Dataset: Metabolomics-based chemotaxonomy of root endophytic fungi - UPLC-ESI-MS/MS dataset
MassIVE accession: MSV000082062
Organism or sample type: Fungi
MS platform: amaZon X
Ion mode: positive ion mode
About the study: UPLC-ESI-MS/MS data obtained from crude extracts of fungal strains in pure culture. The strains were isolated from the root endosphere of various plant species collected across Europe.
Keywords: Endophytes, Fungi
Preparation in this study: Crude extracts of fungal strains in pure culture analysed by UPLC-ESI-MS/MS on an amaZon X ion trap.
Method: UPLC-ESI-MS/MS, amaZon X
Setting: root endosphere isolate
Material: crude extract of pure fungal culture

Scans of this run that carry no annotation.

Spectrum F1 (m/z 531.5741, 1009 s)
515.493	64
515.199	35
513.362	100
497.303	29
494.741	21
487.872	54
481.428	23
474.335	29
449.275	27
412.178	26
407.174	23
371.272	30
362.801	21
351.178	23
349.144	29
348.984	53
317.336	24
313.147	29

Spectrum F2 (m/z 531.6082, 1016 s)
529.321	41
515.486	100
515.270	61
514.270	26
513.323	47
487.289	20
486.300	19
485.300	25
473.271	30
471.260	16
464.757	16
463.771	37
451.191	18
446.968	19
362.883	43
349.168	68
279.317	69
247.139	27

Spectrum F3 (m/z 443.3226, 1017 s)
441.434	61
427.163	88
425.138	46
424.293	72
423.243	40
399.212	37
397.171	37
385.336	88
383.145	58
373.063	42
367.387	37
357.096	73
323.275	33
315.085	34
306.811	63
275.841	47
271.233	37
261.112	100

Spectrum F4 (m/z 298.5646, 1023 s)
282.052	19
279.115	45
269.147	82
264.239	18
250.896	31
239.271	41
227.116	100
185.110	11

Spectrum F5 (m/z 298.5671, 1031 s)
282.145	33
279.053	65
269.147	47
268.084	28
253.023	100
252.792	57
227.116	87
213.074	3
198.831	15
172.048	14
147.866	20
139.084	85
129.048	78

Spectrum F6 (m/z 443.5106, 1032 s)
441.349	38
425.325	49
424.305	36
399.211	55
387.233	24
385.225	100
382.357	31
374.832	23
358.019	38
357.108	54
311.339	22
309.203	27
306.788	37
275.801	25
271.074	27
261.138	69
171.043	26
159.153	25

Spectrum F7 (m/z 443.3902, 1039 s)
441.379	29
427.164	30
426.426	30
424.260	37
423.263	30
401.272	27
399.215	50
397.142	40
385.251	79
367.357	30
357.066	74
315.073	33
311.296	32
306.739	53
275.780	27
262.103	27
261.106	100
217.210	52

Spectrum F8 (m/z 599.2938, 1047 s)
597.439	25
597.014	100
596.349	14
595.292	26
594.519	16
583.280	21
582.431	17
581.462	16
581.266	17
579.265	13
555.177	16
553.273	15
512.225	12
429.709	13
415.220	24
371.274	12
328.904	11
317.191	48

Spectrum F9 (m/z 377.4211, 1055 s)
307.185	14
297.242	12
294.188	15
293.143	100
283.239	21
279.198	10
265.160	11
253.191	30
252.112	8
251.136	35
227.151	10
213.182	11
211.183	8
209.113	9
199.118	8
197.073	9
195.041	12
183.102	10

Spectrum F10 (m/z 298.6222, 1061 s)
283.308	79
280.147	29
274.865	19
263.205	7
252.928	100
239.017	6
208.866	18
193.021	33

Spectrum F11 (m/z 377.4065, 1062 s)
333.071	11
331.110	9
308.854	20
307.335	20
297.140	16
294.116	9
293.184	100
283.251	14
267.084	9
265.126	15
253.193	14
251.154	49
238.772	10
227.116	9
213.095	10
199.131	10
195.087	13
185.140	9

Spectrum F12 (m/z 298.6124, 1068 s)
296.741	100
281.084	88
280.084	20
274.900	31
273.960	14
268.274	86
261.052	20
258.022	56
251.115	19
246.924	11
234.208	16
216.897	46
206.022	49
198.866	79
188.147	40
186.959	91
148.178	68
133.052	36

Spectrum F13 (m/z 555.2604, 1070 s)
547.230	11
539.427	11
538.385	13
537.459	64
536.554	100
535.988	10
535.377	14
514.231	11
513.276	36
512.254	21
511.176	10
509.276	13
467.308	10
371.183	36
327.148	12
310.184	11
298.316	16
283.218	11

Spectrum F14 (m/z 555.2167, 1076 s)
544.096	12
539.271	13
538.477	11
538.195	11
537.423	56
536.467	100
535.486	9
535.267	10
533.367	8
513.250	13
512.364	9
511.153	14
371.190	23
327.164	12
311.244	11
310.297	11
298.276	11
281.262	11

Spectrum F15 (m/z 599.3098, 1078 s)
597.312	20
589.293	16
582.430	17
582.190	15
581.445	52
581.029	17
580.516	100
579.472	20
579.277	31
576.180	13
574.620	15
565.514	13
564.288	23
563.340	15
562.992	16
562.373	13
555.147	20
415.193	43

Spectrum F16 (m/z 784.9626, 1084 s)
782.443	36
781.598	35
779.660	54
769.741	38
767.957	49
765.383	93
764.981	46
764.527	60
763.461	36
762.957	100
748.470	42
741.379	41
738.119	38
736.264	67
723.418	67
721.783	67
613.429	54
502.199	40

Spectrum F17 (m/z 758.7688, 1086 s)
748.539	42
741.125	40
740.309	34
738.774	54
738.295	48
737.849	60
736.164	34
722.478	35
720.813	51
711.324	100
710.222	61
706.413	48
677.436	54
665.292	35
626.806	44
609.929	33
429.032	43
368.241	40

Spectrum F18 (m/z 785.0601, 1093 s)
783.488	50
776.523	51
767.284	100
766.515	62
766.291	58
765.400	67
765.128	51
764.598	83
741.680	47
735.032	72
705.511	67
704.924	48
694.085	86
645.222	66
598.427	85
502.272	64
469.401	74
373.241	53

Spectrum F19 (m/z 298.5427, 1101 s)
296.722	50
280.803	46
280.124	47
279.247	56
275.801	73
274.988	44
257.022	76
252.147	31
239.106	42
234.959	37
234.178	41
215.867	100
209.169	48
199.937	33
163.084	80
159.053	35
158.178	43
139.866	57

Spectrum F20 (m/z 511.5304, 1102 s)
509.991	56
509.109	73
495.122	58
494.246	64
493.564	71
493.198	83
485.470	62
475.233	76
472.024	56
468.323	50
467.172	100
466.215	62
443.447	80
430.203	50
418.272	52
407.278	60
327.052	60
229.116	54

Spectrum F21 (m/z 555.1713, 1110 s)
537.491	35
537.198	48
536.538	100
519.333	26
516.830	31
512.298	27
511.214	55
507.106	24
500.120	24
498.368	23
476.317	52
475.265	69
474.329	31
473.223	26
455.226	66
405.267	45
361.877	37
310.244	33

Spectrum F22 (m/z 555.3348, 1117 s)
546.139	52
545.303	64
539.230	50
538.766	93
537.255	65
536.412	75
533.797	63
532.124	51
524.222	73
512.264	70
511.254	51
509.653	62
498.145	51
496.989	69
493.538	74
475.219	52
455.092	66
362.871	100

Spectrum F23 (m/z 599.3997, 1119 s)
592.397	52
581.258	100
580.433	89
579.871	49
575.870	49
571.263	66
570.091	74
567.465	52
565.866	55
555.108	62
554.042	53
551.440	50
538.561	98
537.157	59
518.989	51
511.195	81
493.187	47
421.963	66

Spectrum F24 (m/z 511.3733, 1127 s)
508.450	47
503.336	79
502.549	35
495.070	100
493.131	41
491.534	42
491.126	36
490.067	87
486.385	39
470.768	35
467.039	41
466.247	51
464.748	36
430.906	43
422.716	46
311.101	35
287.148	43
283.100	55

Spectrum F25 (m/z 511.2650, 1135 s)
505.842	37
500.318	31
499.452	30
496.254	30
494.775	66
492.938	100
491.982	60
491.684	33
491.344	41
490.475	34
488.653	45
487.692	51
485.269	34
467.241	54
449.210	51
435.183	37
432.273	38
310.866	43

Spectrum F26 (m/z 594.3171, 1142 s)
584.709	6
583.154	6
581.335	14
577.959	6
577.235	100
574.960	11
572.930	5
572.404	9
569.992	7
553.375	5
548.240	4
543.710	10
523.554	5
521.616	16
519.244	5
510.942	6
489.209	6
426.334	27

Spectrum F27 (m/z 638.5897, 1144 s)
630.147	6
623.464	5
622.315	37
621.244	100
619.327	13
611.399	4
600.303	4
594.022	4
592.959	5
576.242	6
571.762	10
545.553	4
527.334	9
409.053	7
381.272	8
379.272	4
250.960	18
188.866	13

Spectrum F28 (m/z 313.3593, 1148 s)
311.087	50
308.772	38
294.178	29
290.897	32
267.894	100
267.179	31
257.237	46
228.241	68
227.271	27
224.991	50
217.094	32
215.178	42
169.141	44
165.114	48
149.147	53
125.838	29
123.166	48
111.102	44

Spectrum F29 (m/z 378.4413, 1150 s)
355.053	41
336.868	46
333.992	42
332.992	62
309.231	70
305.084	45
299.272	46
295.226	62
293.265	48
271.003	49
267.209	92
255.257	41
253.081	100
251.113	90
185.067	43
171.140	58
159.135	61
157.080	41

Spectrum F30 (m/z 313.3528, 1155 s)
296.026	32
295.151	63
289.803	34
280.053	30
272.084	86
267.053	23
257.187	100
255.168	38
239.189	41
189.178	31
186.897	28
166.084	21
163.116	30
160.871	33
159.022	24
153.017	57
139.147	34
124.146	21

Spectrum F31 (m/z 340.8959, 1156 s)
339.147	29
335.116	23
334.366	39
323.237	52
322.088	22
319.959	21
294.763	27
293.783	100
292.772	20
283.336	21
281.147	19
227.230	24
205.053	19
197.147	18
133.144	19
111.140	32
108.990	19
103.053	23
